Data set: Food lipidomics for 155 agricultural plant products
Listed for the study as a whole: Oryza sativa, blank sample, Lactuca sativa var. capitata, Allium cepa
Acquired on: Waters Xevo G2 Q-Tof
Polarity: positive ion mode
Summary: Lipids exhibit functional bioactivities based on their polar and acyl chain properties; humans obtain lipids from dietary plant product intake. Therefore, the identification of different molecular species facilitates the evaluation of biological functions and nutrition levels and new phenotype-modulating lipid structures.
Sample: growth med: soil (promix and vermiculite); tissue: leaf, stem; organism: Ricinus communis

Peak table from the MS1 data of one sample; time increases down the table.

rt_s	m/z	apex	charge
149	353.2669	6.0e2	-
149	171.1543	4.2e2	-
150	313.2729	1.6e3	-
150	331.2859	1.6e3	-
150	188.9579	1.2e3	-
150	282.2807	1.0e3	-
150	792.5104	8.1e2	1
151	282.2847	8.7e2	-
151	171.1463	6.9e2	-
151	271.2751	6.3e2	-
151	547.3797	4.6e2	-
151	219.1761	3.3e2	-
151	125.1080	2.9e2	-
152	567.3978	1.4e3	-
153	806.5318	1.3e3	-
153	167.1079	7.8e2	-
153	645.4183	3.8e2	-
153	659.4697	3.8e2	-
153	548.3884	3.7e2	-
153	1055.8186	3.3e2	-
155	617.4185	1.4e3	-
155	678.4628	1.1e3	-
155	582.3992	6.6e2	-
155	228.1975	3.2e2	-
156	415.3006	1.5e3	-
156	636.4211	9.0e2	-
156	357.2972	4.9e2	-
156	568.3848	3.9e2	-
156	199.1717	3.4e2	-
156	149.0284	2.9e2	-
156	841.5290	4.6e2	-
156	1082.5500	3.2e2	3
156	118.0892	2.8e2	-
157	819.4604	1.1e3	-
157	1076.8997	9.5e2	3
157	840.5422	8.6e2	1
157	297.2751	7.0e2	-
157	379.2831	4.4e2	-
157	633.4267	4.2e2	-
158	618.4218	1.0e3	-
158	188.9609	5.9e2	-
158	445.3692	5.1e2	-
158	1150.9954	4.5e2	-
159	607.2908	1.7e3	1
159	440.3348	8.1e2	-
159	171.1508	8.0e2	-
159	1018.5638	7.7e2	-
159	766.5202	3.4e2	-
159	1019.3024	3.3e2	-
159	660.4780	3.1e2	-
160	794.5293	9.5e2	1
160	147.9349	7.2e2	-
160	748.4703	4.8e2	-
160	391.2769	4.2e2	-
161	566.3904	1.8e3	-
161	988.6208	6.0e2	-
161	608.2804	3.9e2	-
162	1071.5608	1.8e3	3
162	221.1551	1.6e3	-
162	1072.9012	1.3e3	-
162	367.2600	8.4e2	-
162	392.2853	5.9e2	-
163	193.1569	7.0e2	-
163	971.6301	6.7e2	-
163	991.5493	6.2e2	-
163	175.1492	6.2e2	-
163	991.5162	5.6e2	-
163	773.5211	5.4e2	-
163	629.4621	4.4e2	-
163	338.3405	3.6e2	-
164	809.5564	1.2e3	-
164	567.4223	8.0e2	-
164	601.2979	7.8e2	-
164	968.5845	5.4e2	-
164	412.7723	3.7e2	-
164	547.3999	3.3e2	-
166	806.5198	8.6e2	-
166	581.3897	6.8e2	-
166	149.0239	5.7e2	-
166	837.5452	4.7e2	-
166	766.4966	4.2e2	-
166	617.4097	6.3e2	-
166	582.4070	5.6e2	-
166	807.5372	3.7e2	-
166	678.4722	3.2e2	-
167	611.4317	3.8e2	-
168	763.4971	1.7e3	1
168	425.7808	1.1e3	-
168	171.1450	5.6e2	-
168	852.5423	5.0e2	-
168	833.5239	4.8e2	-
168	199.1728	3.9e2	-
168	842.5520	3.7e2	-
168	492.3580	3.6e2	-
168	183.1480	3.0e2	-
169	794.5187	1.5e3	1
169	426.2741	4.4e2	-
169	848.5057	4.1e2	-
169	601.3072	3.8e2	-
170	567.4032	1.3e3	-
170	1072.9008	1.0e3	-
170	414.2873	8.5e2	-
170	866.5173	5.4e2	-
170	435.2940	3.4e2	-
170	1071.5632	1.5e3	3
170	190.9525	5.4e2	-
170	660.4876	4.1e2	-
171	566.3803	9.3e2	-
171	244.1884	7.9e2	-
171	271.2712	3.2e2	-
171	1072.2218	1.8e3	-
171	175.1461	7.3e2	-
171	149.0210	5.7e2	-
171	416.7749	4.1e2	-
172	221.1530	1.1e3	1
172	520.3498	9.5e2	1
172	669.5158	5.8e2	-
173	427.2912	9.8e2	-
173	568.4234	8.0e2	-
173	601.2925	5.2e2	-
173	454.3053	3.5e2	-
173	169.1356	2.8e2	-
174	988.6469	3.3e2	-
175	149.9301	1.2e3	-
175	566.3691	7.7e2	-
175	181.1210	7.7e2	-
175	165.0652	5.1e2	-
176	827.5465	1.3e3	-
176	822.5523	9.8e2	1
176	870.5720	9.2e2	-
176	310.3119	7.3e2	-
176	170.1262	5.9e2	-
176	832.5035	5.7e2	-
176	659.4867	5.1e2	-
176	864.5833	3.8e2	-
176	310.2960	3.4e2	-
177	865.5847	1.0e3	-
177	827.5756	1.0e3	-
177	786.5293	8.7e2	-
177	832.5309	7.7e2	-
177	849.5866	7.6e2	-
177	804.5505	5.0e2	-
177	417.7882	4.2e2	-
177	840.5741	4.2e2	-
178	379.2620	2.0e3	-
178	870.5887	1.3e3	1
178	868.5687	9.3e2	-
178	763.4970	5.8e2	-
178	341.2926	5.4e2	-
178	847.5641	5.4e2	-
178	844.5607	4.1e2	-
178	846.5479	3.1e2	-
179	814.5176	2.0e3	1
179	427.3442	1.4e3	-
179	184.0729	1.2e3	-
179	165.0881	1.1e3	-
179	669.5103	6.6e2	-
179	820.5345	6.3e2	-
179	609.4620	5.7e2	-
180	445.3657	1.7e3	-
180	839.5796	1.4e3	-
180	344.2629	1.2e3	-
180	170.1321	5.9e2	-
180	869.5591	3.7e2	-
180	816.5357	3.0e2	-
182	396.7612	6.6e2	-
182	669.4972	6.3e2	-
182	803.5608	3.6e2	-
183	828.5731	2.0e3	-
183	171.1493	8.6e2	-
183	565.4086	5.5e2	-
183	867.5888	3.4e2	-
184	407.2736	1.9e3	-
184	964.6177	1.8e3	-
184	336.7689	3.5e2	-
184	821.5431	3.3e2	-
186	436.3387	2.0e3	-
186	191.0714	1.5e3	-
186	587.4442	1.2e3	-
186	413.2674	1.1e3	-
186	827.5756	1.1e3	-
186	449.3416	8.1e2	-
186	451.3603	8.1e2	-
186	803.5208	6.2e2	-
186	847.6050	4.3e2	-
186	169.1323	3.5e2	-
186	111.0920	3.5e2	-
188	403.2676	1.9e3	-
188	251.1259	1.0e3	-
188	142.0240	7.6e2	-
188	828.5154	7.1e2	-
188	463.3740	4.5e2	-
188	659.4800	3.7e2	-
190	773.5332	1.6e3	-
190	332.7611	1.6e3	-
190	793.5059	9.3e2	-
190	831.4819	8.7e2	-
190	768.5088	6.0e2	-
190	566.3984	5.1e2	-
192	839.6013	1.8e3	-
